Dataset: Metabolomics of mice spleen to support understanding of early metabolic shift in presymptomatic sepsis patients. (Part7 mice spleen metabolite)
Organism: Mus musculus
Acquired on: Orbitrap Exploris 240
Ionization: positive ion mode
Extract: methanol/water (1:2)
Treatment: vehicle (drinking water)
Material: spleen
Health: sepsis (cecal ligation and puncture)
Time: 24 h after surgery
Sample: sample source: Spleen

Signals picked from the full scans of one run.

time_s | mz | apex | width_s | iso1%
8 | 132.958 | 1.4e6 | 5 | -
12 | 132.958 | 2.0e6 | 3 | 2
13 | 117.959 | 1.8e6 | 23 | -
13 | 150.969 | 1.1e6 | 16 | 3
13 | 79.956 | 5.2e5 | 23 | -
13 | 191.972 | 3.6e5 | 52 | -
13 | 104.963 | 3.2e5 | 21 | -
13 | 264.873 | 2.9e5 | 51 | 8
13 | 263.889 | 2.6e5 | 47 | -
13 | 81.954 | 2.3e5 | 17 | -
13 | 96.982 | 2.3e5 | 29 | -
14 | 118.086 | 9.0e5 | 31 | -
15 | 159.013 | 8.0e5 | 32 | 3
15 | 173.029 | 2.6e5 | 26 | -
17 | 431.819 | 4.6e5 | 40 | 19
33 | 117.959 | 1.5e6 | 5 | -
34 | 462.825 | 3.0e5 | 41 | -
37 | 117.959 | 1.5e6 | 5 | -
42 | 89.964 | 6.4e5 | 33 | -
43 | 117.959 | 1.5e6 | 4 | -
48 | 117.959 | 1.6e6 | 8 | -
48 | 135.969 | 3.9e5 | 46 | -
50 | 89.964 | 6.6e5 | 14 | -
52 | 118.086 | 7.8e5 | 5 | -
53 | 117.959 | 1.7e6 | 9 | -
55 | 204.220 | 1.7e6 | 3 | 10
55 | 265.145 | 1.5e6 | 3 | 11
55 | 293.119 | 1.4e6 | 3 | 11
55 | 307.144 | 1.4e6 | 3 | 14
55 | 449.078 | 1.4e6 | 3 | 16
55 | 112.112 | 1.2e6 | 2 | 9
55 | 256.134 | 8.5e5 | 3 | -
55 | 302.140 | 6.9e5 | 3 | -
55 | 259.143 | 5.2e5 | 3 | -
55 | 217.239 | 3.6e5 | 3 | -
55 | 85.089 | 3.1e5 | 3 | -
55 | 275.244 | 2.8e5 | 3 | -
56 | 118.086 | 8.0e5 | 11 | -
56 | 69.045 | 3.0e5 | 8 | -
57 | 73.969 | 3.8e5 | 38 | -
57 | 75.092 | 8.2e5 | 4 | -
57 | 147.163 | 5.9e5 | 5 | 7
57 | 246.090 | 4.4e5 | 3 | 10
58 | 208.087 | 8.2e5 | 4 | 6
58 | 160.181 | 4.8e5 | 3 | 6
58 | 218.186 | 4.5e5 | 4 | 12
59 | 112.112 | 4.9e5 | 2 | -
60 | 248.090 | 3.0e5 | 5 | -
61 | 84.960 | 2.5e6 | 2 | -
61 | 119.019 | 2.4e6 | 3 | 2
61 | 86.993 | 1.5e6 | 3 | 10
61 | 218.984 | 1.0e6 | 2 | 24
61 | 132.998 | 8.6e5 | 3 | 3
61 | 216.951 | 7.4e5 | 3 | 13
61 | 130.965 | 5.9e5 | 2 | -
61 | 234.961 | 4.9e5 | 3 | -
61 | 232.999 | 4.5e5 | 3 | -
61 | 116.986 | 3.0e5 | 3 | -
61 | 120.020 | 2.9e5 | 3 | -
61 | 147.014 | 2.9e5 | 3 | 11
61 | 86.009 | 2.9e5 | 3 | -
61 | 148.977 | 2.8e5 | 53 | -
61 | 249.949 | 2.7e5 | 3 | 17
61 | 248.900 | 2.6e5 | 4 | -
61 | 102.970 | 2.6e5 | 3 | -
61 | 89.107 | 2.0e6 | 3 | 4
61 | 232.923 | 3.9e5 | 4 | 13
61 | 68.982 | 3.5e5 | 3 | -
61 | 537.661 | 2.3e5 | 3 | 40
63 | 89.964 | 5.0e5 | 3 | -
63 | 627.201 | 4.5e5 | 3 | -
63 | 284.172 | 4.3e5 | 3 | -
64 | 133.097 | 1.0e6 | 3 | -
64 | 116.071 | 9.7e5 | 3 | 4
64 | 115.087 | 3.4e5 | 3 | -
65 | 191.077 | 1.8e6 | 2 | -
65 | 298.187 | 1.4e6 | 3 | 14
65 | 84.081 | 7.5e5 | 3 | -
65 | 226.951 | 3.4e5 | 4 | -
65 | 158.964 | 2.5e5 | 3 | -
65 | 185.069 | 2.5e6 | 3 | -
65 | 180.904 | 2.2e6 | 3 | -
65 | 174.896 | 1.8e6 | 3 | -
65 | 276.871 | 8.0e5 | 2 | -
65 | 158.922 | 7.3e5 | 3 | -
65 | 198.876 | 7.0e5 | 3 | -
65 | 120.966 | 6.4e5 | 3 | -
65 | 164.930 | 5.1e5 | 3 | -
65 | 142.948 | 4.4e5 | 3 | -
65 | 336.949 | 4.1e5 | 3 | -
65 | 320.975 | 3.6e5 | 3 | -
65 | 272.101 | 3.1e5 | 3 | -
65 | 84.911 | 3.0e5 | 3 | -
65 | 268.855 | 2.5e5 | 3 | -
65 | 156.042 | 2.4e5 | 3 | -
66 | 112.896 | 2.1e6 | 3 | -
66 | 201.964 | 1.1e6 | 3 | -
66 | 298.993 | 1.1e6 | 4 | 8
66 | 179.982 | 9.4e5 | 3 | -
66 | 164.008 | 8.8e5 | 3 | -
66 | 283.019 | 6.0e5 | 4 | 7
66 | 242.090 | 3.4e5 | 2 | -
66 | 260.053 | 3.4e5 | 4 | -
66 | 185.990 | 3.3e5 | 3 | -
67 | 261.156 | 1.2e6 | 3 | -
67 | 243.026 | 9.7e5 | 3 | -
67 | 204.134 | 9.1e5 | 3 | -
67 | 234.145 | 8.5e5 | 4 | 10
67 | 241.031 | 4.5e5 | 3 | -
67 | 109.028 | 4.5e5 | 3 | -
67 | 261.037 | 4.5e5 | 5 | -
67 | 129.102 | 3.3e5 | 5 | -
67 | 98.984 | 2.8e5 | 7 | -
67 | 198.097 | 1.4e6 | 3 | -
67 | 148.004 | 1.4e6 | 3 | -
67 | 161.128 | 1.2e6 | 3 | -
67 | 170.092 | 7.5e5 | 2 | -
67 | 155.043 | 2.6e5 | 3 | -
67 | 309.165 | 2.4e5 | 2 | -
68 | 275.171 | 2.5e6 | 4 | 13
68 | 116.034 | 1.4e6 | 3 | -
68 | 108.011 | 1.3e6 | 3 | -
68 | 163.978 | 1.1e6 | 3 | -
68 | 501.066 | 8.1e5 | 2 | -
68 | 87.055 | 7.8e5 | 3 | -
68 | 74.024 | 6.9e5 | 3 | -
68 | 157.074 | 4.5e5 | 3 | -
68 | 95.060 | 4.1e5 | 4 | -
68 | 127.021 | 2.7e5 | 3 | -
68 | 83.060 | 2.5e5 | 3 | -
69 | 222.029 | 2.4e6 | 5 | 6
69 | 113.000 | 2.1e6 | 3 | -
69 | 262.140 | 1.7e6 | 4 | 11
69 | 206.055 | 1.2e6 | 4 | -
69 | 125.000 | 8.5e5 | 3 | -
69 | 193.082 | 6.7e5 | 3 | -
69 | 196.968 | 5.3e5 | 3 | -
69 | 86.096 | 1.9e6 | 4 | -
69 | 216.063 | 1.8e6 | 3 | -
69 | 198.053 | 5.7e5 | 3 | -
69 | 401.216 | 4.2e5 | 4 | -
69 | 358.210 | 3.9e5 | 2 | -
69 | 283.998 | 3.9e5 | 3 | -
70 | 248.160 | 1.7e6 | 5 | 13
70 | 220.093 | 1.4e6 | 3 | -
70 | 272.089 | 9.1e5 | 3 | -
70 | 110.027 | 4.2e5 | 3 | -
70 | 198.043 | 4.0e5 | 3 | -
71 | 163.071 | 9.3e5 | 3 | -
71 | 270.120 | 4.8e5 | 5 | -
71 | 170.058 | 4.7e5 | 3 | -
71 | 189.980 | 3.7e5 | 3 | -
71 | 258.144 | 2.9e5 | 7 | -
71 | 203.066 | 2.7e5 | 3 | -
71 | 308.098 | 2.5e5 | 3 | -
71 | 257.125 | 2.0e6 | 3 | -
71 | 262.151 | 1.5e6 | 3 | -
71 | 250.122 | 1.5e6 | 3 | -
71 | 326.108 | 4.9e5 | 3 | -
71 | 101.071 | 4.5e5 | 3 | -
71 | 248.088 | 3.5e5 | 5 | -
71 | 209.103 | 2.9e5 | 3 | -
71 | 290.087 | 2.7e5 | 5 | -
72 | 116.071 | 1.7e6 | 2 | 6
72 | 203.223 | 1.6e6 | 4 | -
72 | 358.185 | 1.4e6 | 2 | -
72 | 146.165 | 1.2e6 | 5 | -
72 | 221.077 | 9.8e5 | 5 | -
72 | 159.076 | 3.8e5 | 4 | -
73 | 102.055 | 2.6e6 | 3 | -
73 | 158.092 | 1.8e6 | 3 | 6
73 | 176.116 | 1.4e6 | 3 | -
73 | 247.058 | 9.2e5 | 3 | -
73 | 157.108 | 6.4e5 | 3 | -
73 | 204.098 | 6.2e5 | 3 | -
73 | 76.076 | 3.6e5 | 3 | -
73 | 157.170 | 2.5e6 | 3 | 9
73 | 84.044 | 2.3e6 | 5 | -
73 | 515.213 | 1.8e6 | 3 | -
73 | 280.092 | 1.7e6 | 3 | -
73 | 191.066 | 1.1e6 | 3 | -
73 | 284.135 | 8.8e5 | 3 | -
73 | 198.124 | 7.1e5 | 3 | -
73 | 247.985 | 6.5e5 | 3 | -
73 | 124.087 | 5.8e5 | 3 | -
73 | 153.092 | 5.4e5 | 2 | -
73 | 125.001 | 4.7e5 | 2 | -
73 | 271.104 | 3.8e5 | 3 | -
73 | 173.056 | 3.3e5 | 3 | -
73 | 533.258 | 2.8e5 | 3 | -
73 | 106.086 | 2.6e5 | 3 | -
73 | 229.974 | 2.5e5 | 3 | -
74 | 198.097 | 1.3e6 | 5 | -
74 | 332.193 | 7.0e5 | 3 | 13
74 | 349.033 | 3.9e5 | 3 | -
74 | 166.114 | 3.3e5 | 3 | -
75 | 207.098 | 1.9e6 | 3 | -
75 | 234.108 | 1.6e6 | 3 | -
75 | 104.071 | 9.1e5 | 3 | -
75 | 160.097 | 5.6e5 | 2 | -
